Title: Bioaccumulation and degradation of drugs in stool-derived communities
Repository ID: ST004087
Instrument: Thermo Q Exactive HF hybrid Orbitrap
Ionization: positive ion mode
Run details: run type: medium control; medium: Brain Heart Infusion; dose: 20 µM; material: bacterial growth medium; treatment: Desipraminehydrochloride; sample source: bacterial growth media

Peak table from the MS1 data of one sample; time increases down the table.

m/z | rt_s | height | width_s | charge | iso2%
357.250 | 173 | 4.0e6 | 2 | 1 | -
179.128 | 173 | 3.9e6 | 2 | 2 | -
375.224 | 173 | 3.4e6 | 2 | - | -
185.128 | 173 | 3.2e6 | 3 | - | -
402.246 | 173 | 2.5e6 | 3 | 1 | -
360.687 | 173 | 2.2e6 | 3 | 2 | -
425.725 | 173 | 1.4e6 | 2 | 2 | -
416.262 | 173 | 1.4e6 | 5 | - | -
617.651 | 173 | 1.3e6 | 2 | 3 | -
111.559 | 173 | 1.2e6 | 2 | - | -
435.208 | 173 | 1.2e6 | 2 | - | -
589.283 | 173 | 1.1e6 | 2 | - | -
489.230 | 173 | 9.1e5 | 4 | - | -
111.562 | 173 | 8.7e5 | 2 | - | -
460.275 | 173 | 7.0e5 | 2 | - | -
224.623 | 173 | 6.0e5 | 2 | - | -
229.155 | 173 | 5.9e5 | 2 | - | -
224.139 | 173 | 5.9e5 | 2 | - | -
474.267 | 173 | 5.9e5 | 4 | - | -
61.545 | 173 | 5.8e5 | 2 | - | -
257.161 | 173 | 5.7e5 | 3 | - | -
68.546 | 173 | 5.5e5 | 2 | - | -
432.282 | 173 | 4.7e5 | 3 | - | -
61.546 | 173 | 4.4e5 | 2 | - | -
68.547 | 173 | 4.3e5 | 2 | - | -
679.353 | 173 | 4.6e6 | 2 | 1 | -
331.209 | 173 | 4.4e6 | 2 | 1 | -
549.303 | 173 | 3.7e6 | 2 | 1 | -
422.250 | 173 | 2.1e6 | 3 | 1 | -
275.155 | 173 | 2.1e6 | 2 | 2 | -
374.240 | 173 | 1.8e6 | 7 | - | -
345.177 | 173 | 1.8e6 | 2 | - | -
388.256 | 173 | 1.6e6 | 6 | - | -
312.167 | 173 | 1.4e6 | 2 | - | -
476.161 | 173 | 1.1e6 | 2 | - | -
462.220 | 173 | 1.1e6 | 2 | - | -
225.124 | 173 | 1.1e6 | 2 | - | -
412.219 | 173 | 1.1e6 | 2 | - | -
546.240 | 173 | 1.1e6 | 2 | 1 | -
413.763 | 173 | 9.2e5 | 2 | - | -
521.277 | 173 | 8.5e5 | 2 | - | -
455.225 | 173 | 8.2e5 | 4 | 1 | -
764.364 | 173 | 7.1e5 | 2 | - | -
612.372 | 173 | 6.3e5 | 2 | - | -
386.204 | 173 | 6.0e5 | 3 | - | -
499.299 | 173 | 6.0e5 | 2 | - | -
547.291 | 173 | 5.7e5 | 3 | - | -
295.096 | 173 | 5.2e5 | 2 | - | -
700.326 | 173 | 5.2e5 | 3 | - | -
548.293 | 173 | 5.1e5 | 2 | - | -
247.178 | 173 | 5.1e5 | 3 | - | -
363.201 | 173 | 4.7e5 | 2 | - | -
621.818 | 173 | 4.5e5 | 2 | 2 | -
370.172 | 173 | 4.1e5 | 3 | - | -
338.182 | 174 | 4.3e6 | 2 | 1 | -
205.082 | 174 | 4.1e6 | 4 | 1 | -
382.686 | 174 | 2.5e6 | 2 | 2 | -
348.140 | 174 | 2.2e6 | 2 | - | -
180.087 | 174 | 2.2e6 | 2 | - | -
631.276 | 174 | 1.6e6 | 2 | 1 | -
490.215 | 174 | 1.5e6 | 3 | - | -
188.139 | 174 | 9.9e5 | 2 | - | -
545.256 | 174 | 9.3e5 | 2 | - | -
406.182 | 174 | 9.0e5 | 2 | - | -
504.249 | 174 | 8.8e5 | 2 | - | -
187.071 | 174 | 7.8e5 | 3 | - | -
802.446 | 174 | 7.5e5 | 2 | - | -
306.130 | 174 | 7.4e5 | 4 | - | -
323.145 | 174 | 5.9e5 | 4 | - | -
263.635 | 174 | 5.6e5 | 2 | - | -
275.135 | 174 | 4.9e5 | 4 | - | -
597.307 | 174 | 4.7e5 | 3 | - | -
418.193 | 174 | 4.5e5 | 5 | - | -
240.097 | 174 | 4.3e5 | 3 | - | -
265.195 | 174 | 4.2e5 | 4 | - | -
391.171 | 174 | 3.8e5 | 2 | - | -
432.258 | 174 | 3.8e5 | 3 | - | -
310.176 | 174 | 4.3e6 | 2 | 1 | -
328.106 | 174 | 3.7e6 | 2 | - | -
373.172 | 174 | 3.3e6 | 2 | 1 | -
259.140 | 174 | 3.3e6 | 3 | 1 | -
646.662 | 174 | 3.2e6 | 3 | 3 | -
163.071 | 174 | 3.0e6 | 2 | - | -
74.024 | 174 | 2.6e6 | 2 | - | -
201.087 | 174 | 1.8e6 | 2 | - | -
208.082 | 174 | 1.2e6 | 2 | - | -
368.698 | 174 | 8.8e5 | 2 | - | -
485.772 | 174 | 8.4e5 | 2 | - | -
489.277 | 174 | 8.1e5 | 2 | 2 | -
522.267 | 174 | 8.0e5 | 2 | - | -
523.225 | 174 | 6.6e5 | 2 | - | -
304.652 | 174 | 6.6e5 | 2 | - | -
339.140 | 174 | 6.0e5 | 2 | - | -
581.815 | 174 | 5.5e5 | 2 | - | -
350.156 | 174 | 5.1e5 | 2 | - | -
306.690 | 174 | 4.7e5 | 2 | - | -
543.820 | 174 | 4.7e5 | 2 | 2 | -
401.178 | 174 | 4.6e5 | 2 | - | -
70.029 | 174 | 3.6e5 | 2 | - | -
590.800 | 174 | 3.6e5 | 2 | - | -
336.691 | 174 | 3.5e5 | 2 | - | -
157.108 | 175 | 4.7e6 | 2 | - | -
282.118 | 175 | 3.4e6 | 2 | - | -
178.071 | 175 | 3.4e6 | 2 | - | -
324.059 | 175 | 3.4e6 | 2 | 1 | -
204.098 | 175 | 2.7e6 | 2 | - | -
133.584 | 175 | 2.4e6 | 2 | - | -
274.103 | 175 | 1.5e6 | 3 | - | -
192.087 | 175 | 1.3e6 | 2 | - | -
112.051 | 175 | 1.3e6 | 2 | - | -
405.711 | 175 | 1.3e6 | 2 | 2 | -
561.251 | 175 | 1.2e6 | 3 | 1 | -
411.162 | 175 | 8.6e5 | 2 | - | -
222.097 | 175 | 7.0e5 | 2 | - | -
389.215 | 175 | 6.7e5 | 2 | - | -
191.066 | 175 | 6.6e5 | 2 | - | -
279.198 | 175 | 5.3e5 | 2 | - | -
392.166 | 175 | 5.0e5 | 2 | - | -
729.030 | 175 | 4.7e5 | 2 | 3 | -
388.183 | 175 | 4.5e5 | 3 | - | -
449.188 | 175 | 4.0e5 | 4 | - | -
185.116 | 175 | 3.7e5 | 2 | - | -
283.104 | 175 | 3.4e5 | 2 | - | -
295.114 | 175 | 4.0e6 | 2 | - | -
305.146 | 175 | 3.3e6 | 3 | - | -
262.103 | 175 | 2.3e6 | 2 | - | -
250.092 | 175 | 2.2e6 | 2 | - | -
220.082 | 175 | 2.1e6 | 2 | - | -
161.128 | 175 | 2.0e6 | 2 | - | -
231.098 | 175 | 1.5e6 | 4 | - | -
259.093 | 175 | 1.5e6 | 2 | - | -
238.092 | 175 | 1.3e6 | 2 | - | -
381.711 | 175 | 1.1e6 | 2 | 2 | -
408.210 | 175 | 1.0e6 | 2 | - | -
309.129 | 175 | 1.0e6 | 3 | - | -
292.103 | 175 | 9.2e5 | 2 | - | -
344.200 | 175 | 8.7e5 | 2 | - | -
253.085 | 175 | 8.3e5 | 2 | - | -
378.151 | 175 | 8.2e5 | 2 | - | -
249.145 | 175 | 7.3e5 | 2 | - | -
264.119 | 175 | 7.0e5 | 2 | - | -
283.153 | 175 | 6.7e5 | 2 | - | -
279.119 | 175 | 6.5e5 | 2 | - | -
347.156 | 175 | 6.4e5 | 3 | - | -
556.298 | 175 | 5.8e5 | 3 | 2 | -
125.071 | 175 | 5.5e5 | 15 | - | -
546.288 | 175 | 5.4e5 | 3 | - | -
317.145 | 175 | 4.6e5 | 4 | - | -
445.277 | 175 | 4.0e5 | 3 | - | -
172.108 | 175 | 4.0e5 | 2 | - | -
334.125 | 175 | 3.3e5 | 2 | - | -
253.130 | 175 | 4.4e6 | 3 | - | -
143.105 | 175 | 3.9e6 | 2 | - | -
303.203 | 175 | 3.4e6 | 3 | - | -
136.590 | 175 | 2.6e6 | 2 | - | -
285.203 | 175 | 2.5e6 | 2 | - | -
646.323 | 175 | 1.6e6 | 2 | - | -
313.175 | 175 | 1.1e6 | 2 | - | -
361.208 | 175 | 9.6e5 | 5 | - | -
432.244 | 175 | 8.6e5 | 6 | - | -
435.172 | 175 | 7.9e5 | 2 | - | -
322.180 | 175 | 6.0e5 | 2 | - | -
389.167 | 175 | 6.0e5 | 3 | - | -
277.656 | 175 | 5.5e5 | 2 | - | -
171.113 | 175 | 5.3e5 | 3 | - | -
353.156 | 175 | 4.8e5 | 2 | - | -
143.607 | 175 | 4.4e5 | 2 | - | -
666.663 | 175 | 4.4e5 | 2 | 3 | -
472.276 | 175 | 4.2e5 | 2 | - | -
381.151 | 175 | 4.0e5 | 2 | - | -
90.055 | 176 | 4.0e6 | 5 | - | -
476.199 | 176 | 3.6e6 | 2 | - | -
364.065 | 176 | 3.4e6 | 2 | - | -
234.108 | 176 | 3.1e6 | 4 | - | -
361.220 | 176 | 1.3e6 | 2 | - | -
589.310 | 176 | 9.9e5 | 2 | 2 | -
400.719 | 176 | 8.4e5 | 2 | - | -
404.250 | 176 | 8.3e5 | 4 | - | -
436.241 | 176 | 8.0e5 | 2 | - | -
152.057 | 176 | 7.6e5 | 2 | - | -
481.160 | 176 | 6.4e5 | 2 | - | -
446.735 | 176 | 5.8e5 | 2 | - | -
440.238 | 176 | 5.6e5 | 2 | - | -
342.177 | 176 | 5.3e5 | 3 | - | -
395.204 | 176 | 5.1e5 | 3 | - | -
460.252 | 176 | 4.5e5 | 4 | - | -
431.215 | 176 | 3.8e5 | 2 | - | -
272.172 | 176 | 4.6e6 | 3 | 1 | -
157.074 | 176 | 3.6e6 | 2 | - | -
446.261 | 176 | 3.3e6 | 2 | 1 | -
260.172 | 176 | 1.7e6 | 2 | - | -
696.008 | 176 | 1.5e6 | 2 | 3 | -
95.061 | 176 | 1.3e6 | 2 | - | -
414.246 | 176 | 1.2e6 | 2 | - | -
261.119 | 176 | 1.0e6 | 2 | - | -
221.077 | 176 | 9.8e5 | 2 | - | -
408.234 | 176 | 9.8e5 | 6 | - | -
83.061 | 176 | 9.5e5 | 3 | - | -
251.192 | 176 | 7.4e5 | 4 | - | -
290.208 | 176 | 7.2e5 | 3 | - | -
265.239 | 176 | 5.9e5 | 5 | - | -
376.227 | 176 | 5.8e5 | 4 | - | -
207.627 | 176 | 5.0e5 | 4 | - | -
476.271 | 176 | 4.7e5 | 4 | - | -
190.082 | 176 | 4.0e5 | 3 | - | -
111.069 | 176 | 3.9e5 | 2 | - | -
79.022 | 177 | 4.6e6 | 9 | - | -
257.197 | 177 | 2.1e6 | 2 | - | -
400.230 | 177 | 1.5e6 | 2 | - | -
675.330 | 177 | 1.5e6 | 2 | - | -
675.284 | 177 | 1.4e6 | 2 | - | -
252.134 | 177 | 1.1e6 | 2 | - | -
193.082 | 177 | 1.1e6 | 2 | - | -
112.087 | 177 | 1.1e6 | 4 | - | -
181.157 | 177 | 8.7e5 | 2 | - | -
315.713 | 177 | 7.4e5 | 2 | - | -
734.871 | 177 | 6.7e5 | 2 | - | -
475.288 | 177 | 5.2e5 | 7 | - | -
149.023 | 177 | 5.1e5 | 2 | - | -
130.097 | 177 | 4.0e6 | 2 | - | -
158.093 | 177 | 3.5e6 | 2 | - | -
336.140 | 177 | 1.6e6 | 3 | - | -
315.203 | 177 | 1.1e6 | 3 | - | -
517.274 | 177 | 5.3e5 | 4 | - | -
457.277 | 177 | 2.4e6 | 3 | 1 | -
263.087 | 177 | 2.3e6 | 3 | - | -
130.059 | 177 | 1.3e6 | 2 | - | -
582.302 | 177 | 1.1e6 | 4 | 2 | -
322.708 | 177 | 1.0e6 | 3 | - | -
241.130 | 177 | 9.4e5 | 2 | - | -
258.187 | 177 | 7.6e5 | 4 | - | -
329.193 | 177 | 6.7e5 | 3 | - | -
388.230 | 177 | 5.9e5 | 5 | - | -
335.156 | 177 | 5.6e5 | 3 | - | -
775.864 | 177 | 5.2e5 | 2 | - | -
440.716 | 177 | 5.2e5 | 2 | - | -
517.296 | 177 | 4.2e5 | 4 | - | -
217.082 | 177 | 3.9e5 | 5 | - | -
138.137 | 178 | 2.8e6 | 2 | - | -
372.224 | 178 | 2.6e6 | 2 | - | -
577.247 | 178 | 2.1e6 | 2 | 1 | -
293.218 | 178 | 2.0e6 | 2 | - | -
317.193 | 178 | 2.0e6 | 2 | - | -
360.224 | 178 | 1.5e6 | 4 | - | -
101.108 | 178 | 1.3e6 | 2 | - | -
174.135 | 178 | 1.1e6 | 2 | - | -
147.614 | 178 | 9.0e5 | 2 | - | -
146.614 | 178 | 8.6e5 | 2 | - | -
92.131 | 178 | 7.5e5 | 2 | - | -
111.092 | 178 | 6.9e5 | 2 | - | -
102.092 | 178 | 6.5e5 | 4 | - | -
390.235 | 178 | 6.3e5 | 3 | - | -
98.060 | 178 | 5.5e5 | 4 | - | -
430.241 | 178 | 3.7e6 | 2 | - | -
490.215 | 178 | 3.5e6 | 2 | 1 | -
257.234 | 178 | 3.5e6 | 3 | - | -
213.098 | 178 | 3.0e6 | 4 | - | -
396.237 | 178 | 2.8e6 | 2 | 2 | -
247.658 | 178 | 2.7e6 | 3 | - | -
494.309 | 178 | 2.6e6 | 3 | 1 | -
313.187 | 178 | 1.4e6 | 2 | 2 | -
112.076 | 178 | 1.0e6 | 3 | - | -
669.351 | 178 | 9.4e5 | 2 | 2 | -
477.751 | 178 | 7.4e5 | 2 | - | -
438.737 | 178 | 7.3e5 | 2 | - | -
611.304 | 178 | 7.2e5 | 3 | - | -
431.261 | 178 | 6.0e5 | 4 | - | -
146.129 | 178 | 4.6e5 | 2 | - | -
459.267 | 178 | 3.9e5 | 2 | - | -
289.187 | 179 | 3.6e6 | 2 | - | -
70.066 | 179 | 1.7e6 | 4 | - | -
533.275 | 179 | 1.0e6 | 2 | - | -
347.204 | 179 | 1.0e6 | 2 | - | -
493.178 | 179 | 1.0e6 | 2 | - | -
113.071 | 179 | 5.8e5 | 4 | - | -
301.187 | 179 | 5.7e5 | 2 | - | -
120.607 | 179 | 5.2e5 | 2 | - | -
61.538 | 179 | 5.2e5 | 2 | - | -
127.087 | 179 | 5.0e5 | 4 | - | -
219.147 | 179 | 4.4e5 | 3 | - | -
80.050 | 179 | 3.9e5 | 8 | - | -
257.124 | 179 | 2.4e6 | 4 | 1 | -
391.146 | 179 | 2.1e6 | 3 | - | -
391.201 | 179 | 1.9e6 | 2 | - | -
285.119 | 179 | 1.5e6 | 3 | - | -
657.328 | 179 | 1.4e6 | 2 | 2 | -
662.823 | 179 | 1.2e6 | 4 | 2 | -
260.053 | 179 | 1.1e6 | 2 | - | -
257.179 | 179 | 1.1e6 | 1 | - | -
231.623 | 179 | 1.1e6 | 2 | - | -
558.325 | 179 | 8.0e5 | 2 | - | -
64.033 | 179 | 6.3e5 | 3 | - | -
425.262 | 179 | 5.9e5 | 2 | - | -
353.175 | 179 | 4.1e5 | 2 | - | -
64.034 | 179 | 4.0e5 | 2 | - | -
461.247 | 179 | 3.8e5 | 2 | - | -
321.141 | 179 | 3.1e6 | 3 | - | -
319.198 | 179 | 2.3e6 | 3 | - | -
375.199 | 179 | 1.5e6 | 3 | - | -
262.104 | 179 | 1.5e6 | 4 | - | -
447.257 | 179 | 9.1e5 | 4 | - | -
695.342 | 179 | 7.4e5 | 3 | - | -
534.252 | 179 | 7.1e5 | 2 | - | -
249.072 | 179 | 6.3e5 | 2 | - | -
213.135 | 179 | 5.2e5 | 2 | - | -
587.293 | 179 | 4.8e5 | 2 | - | -
461.272 | 179 | 4.8e5 | 3 | - | -
347.193 | 180 | 3.6e6 | 3 | 1 | -
222.656 | 180 | 1.6e6 | 4 | - | -
219.134 | 180 | 1.5e6 | 2 | - | -
522.765 | 180 | 1.4e6 | 2 | 2 | -
221.077 | 180 | 1.2e6 | 2 | - | -
314.146 | 180 | 1.1e6 | 3 | - | -
416.226 | 180 | 9.4e5 | 2 | - | -
226.082 | 180 | 8.0e5 | 2 | - | -
244.172 | 180 | 7.0e5 | 3 | - | -
225.645 | 180 | 6.4e5 | 2 | - | -
406.157 | 180 | 6.1e5 | 3 | - | -
291.174 | 180 | 5.9e5 | 2 | - | -
418.229 | 180 | 5.5e5 | 2 | - | -
376.147 | 180 | 5.4e5 | 4 | - | -
287.148 | 180 | 4.9e5 | 2 | - | -
458.238 | 180 | 4.7e5 | 2 | - | -
436.728 | 180 | 3.4e5 | 3 | - | -
208.653 | 180 | 3.1e6 | 4 | 2 | -
266.179 | 180 | 2.5e6 | 3 | 2 | -
319.161 | 180 | 2.4e6 | 3 | - | -
251.167 | 180 | 2.1e6 | 3 | - | -
333.188 | 180 | 2.1e6 | 3 | - | -
318.130 | 180 | 1.9e6 | 3 | - | -
294.148 | 180 | 1.5e6 | 2 | - | -
194.650 | 180 | 1.5e6 | 3 | 2 | -
388.292 | 180 | 1.5e6 | 5 | 1 | -
416.298 | 180 | 1.2e6 | 5 | - | -
489.267 | 180 | 1.2e6 | 2 | - | -
578.796 | 180 | 1.1e6 | 2 | 2 | -
662.318 | 180 | 1.1e6 | 2 | - | -
473.272 | 180 | 9.8e5 | 3 | - | -
523.754 | 180 | 9.7e5 | 3 | 2 | -
230.168 | 180 | 8.3e5 | 2 | - | -
322.154 | 180 | 7.7e5 | 2 | - | -
405.210 | 180 | 7.4e5 | 2 | - | -
429.246 | 180 | 5.8e5 | 3 | - | -
405.745 | 180 | 5.2e5 | 1 | 2 | -
340.198 | 180 | 5.2e5 | 2 | - | -
323.200 | 180 | 5.1e5 | 3 | - | -
445.314 | 180 | 4.6e5 | 5 | - | -
287.244 | 180 | 4.6e5 | 3 | - | -
588.292 | 180 | 3.9e5 | 2 | - | -
459.329 | 180 | 3.8e5 | 3 | - | -
211.642 | 180 | 3.4e5 | 2 | - | -
431.236 | 180 | 3.3e5 | 3 | - | -
270.120 | 181 | 3.3e6 | 3 | - | -
338.513 | 181 | 2.0e6 | 3 | 3 | -
361.183 | 181 | 1.5e6 | 3 | - | -
649.820 | 181 | 1.5e6 | 3 | 2 | -
467.741 | 181 | 1.3e6 | 2 | 2 | -
346.209 | 181 | 1.2e6 | 5 | - | -
215.648 | 181 | 1.1e6 | 3 | - | -
163.108 | 181 | 9.2e5 | 3 | - | -
473.345 | 181 | 7.6e5 | 3 | - | -
263.161 | 181 | 7.4e5 | 4 | 2 | -
374.215 | 181 | 6.9e5 | 5 | - | -
233.125 | 181 | 6.6e5 | 4 | - | -
237.176 | 181 | 6.2e5 | 3 | - | -
414.217 | 181 | 6.0e5 | 4 | 2 | -
654.358 | 181 | 6.0e5 | 3 | 1 | -
223.161 | 181 | 5.6e5 | 4 | - | -
349.207 | 181 | 5.4e5 | 3 | - | -
279.677 | 181 | 5.1e5 | 3 | - | -
349.216 | 181 | 4.9e5 | 3 | 2 | -
256.645 | 181 | 4.8e5 | 3 | - | -
406.219 | 181 | 3.7e5 | 3 | - | -
294.689 | 181 | 3.6e5 | 3 | - | -
342.141 | 181 | 3.4e5 | 2 | - | -
377.130 | 181 | 3.5e6 | 3 | 1 | -
277.151 | 181 | 1.2e6 | 2 | - | -
409.735 | 181 | 6.4e5 | 3 | 2 | -
287.177 | 181 | 5.7e5 | 3 | - | -
363.199 | 181 | 5.3e5 | 3 | - | -
434.237 | 181 | 5.1e5 | 2 | - | -
244.124 | 181 | 5.0e5 | 2 | - | -
525.315 | 181 | 4.3e5 | 3 | - | -
418.205 | 181 | 4.2e5 | 5 | - | -
803.379 | 181 | 4.1e5 | 2 | - | -
448.240 | 181 | 3.9e5 | 3 | - | -
287.673 | 181 | 3.7e5 | 3 | - | -
397.256 | 182 | 4.5e6 | 3 | 1 | -
387.713 | 182 | 2.5e6 | 3 | 2 | -
199.132 | 182 | 2.1e6 | 2 | 2 | -
205.118 | 182 | 1.3e6 | 3 | - | -
325.148 | 182 | 1.3e6 | 2 | 2 | -
271.104 | 182 | 1.2e6 | 3 | - | -
551.231 | 182 | 1.1e6 | 3 | - | -
377.203 | 182 | 1.0e6 | 3 | - | -
213.207 | 182 | 9.4e5 | 4 | - | -
526.773 | 182 | 8.9e5 | 2 | 2 | -
360.199 | 182 | 6.9e5 | 5 | 1 | -
383.240 | 182 | 6.8e5 | 4 | - | -
618.310 | 182 | 6.4e5 | 3 | - | -
